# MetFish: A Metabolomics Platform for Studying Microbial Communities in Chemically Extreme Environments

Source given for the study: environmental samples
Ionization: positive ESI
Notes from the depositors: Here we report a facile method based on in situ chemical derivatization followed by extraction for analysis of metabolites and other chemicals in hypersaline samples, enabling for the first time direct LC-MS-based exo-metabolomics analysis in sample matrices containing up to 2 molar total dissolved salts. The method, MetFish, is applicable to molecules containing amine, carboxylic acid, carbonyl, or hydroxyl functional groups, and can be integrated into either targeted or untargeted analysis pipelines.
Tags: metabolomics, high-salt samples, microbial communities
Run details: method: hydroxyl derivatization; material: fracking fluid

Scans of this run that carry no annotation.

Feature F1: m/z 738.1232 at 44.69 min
+++ > 30 %:
172.116	471.106
++ 10–30 %:
116.053	286.036	472.109
+ ≤ 10 %:
128.144

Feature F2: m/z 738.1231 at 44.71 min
+++ > 30 %:
172.116	471.106
++ 10–30 %:
116.053	286.036
+ ≤ 10 %:
128.144	472.109

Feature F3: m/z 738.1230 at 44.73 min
+++ > 30 %:
172.116	471.106
++ 10–30 %:
116.053	286.036
+ ≤ 10 %:
128.144	472.109

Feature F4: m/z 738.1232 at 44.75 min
+++ > 30 %:
172.116	471.106
++ 10–30 %:
116.053	286.036
+ ≤ 10 %:
128.144	472.109

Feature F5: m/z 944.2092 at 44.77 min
+++ > 30 %:
116.053	172.116	471.106	473.104
++ 10–30 %:
128.144	472.107
+ ≤ 10 %:
173.119

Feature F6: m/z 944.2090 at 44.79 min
+++ > 30 %:
116.053	172.116	471.106
++ 10–30 %:
128.144	472.108	473.105
+ ≤ 10 %:
173.120	286.036

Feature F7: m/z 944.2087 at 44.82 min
+++ > 30 %:
116.053	172.116	471.106
++ 10–30 %:
128.144	286.036	472.108	473.103
+ ≤ 10 %:
173.119

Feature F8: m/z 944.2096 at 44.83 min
+++ > 30 %:
116.053	172.116	471.107	473.104
++ 10–30 %:
128.144	286.036
+ ≤ 10 %:
173.120	288.033	472.109

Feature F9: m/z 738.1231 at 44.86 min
+++ > 30 %:
172.116	471.106
++ 10–30 %:
116.053	286.036
+ ≤ 10 %:
128.144	472.109

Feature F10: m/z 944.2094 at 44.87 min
+++ > 30 %:
116.053	172.116	471.108
++ 10–30 %:
472.109	473.104
+ ≤ 10 %:
128.144	173.119	286.035	288.033

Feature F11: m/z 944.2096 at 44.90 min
+++ > 30 %:
116.053	172.116	471.108
++ 10–30 %:
128.144	473.103
+ ≤ 10 %:
173.119	286.036	472.106

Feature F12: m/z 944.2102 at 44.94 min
+++ > 30 %:
116.053	172.116	471.107	473.106
++ 10–30 %:
286.036	472.109
+ ≤ 10 %:
128.144	173.119	288.034

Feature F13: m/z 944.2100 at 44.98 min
+++ > 30 %:
116.053	172.116	471.106
++ 10–30 %:
128.144	472.111	473.102
+ ≤ 10 %:
173.119	286.037
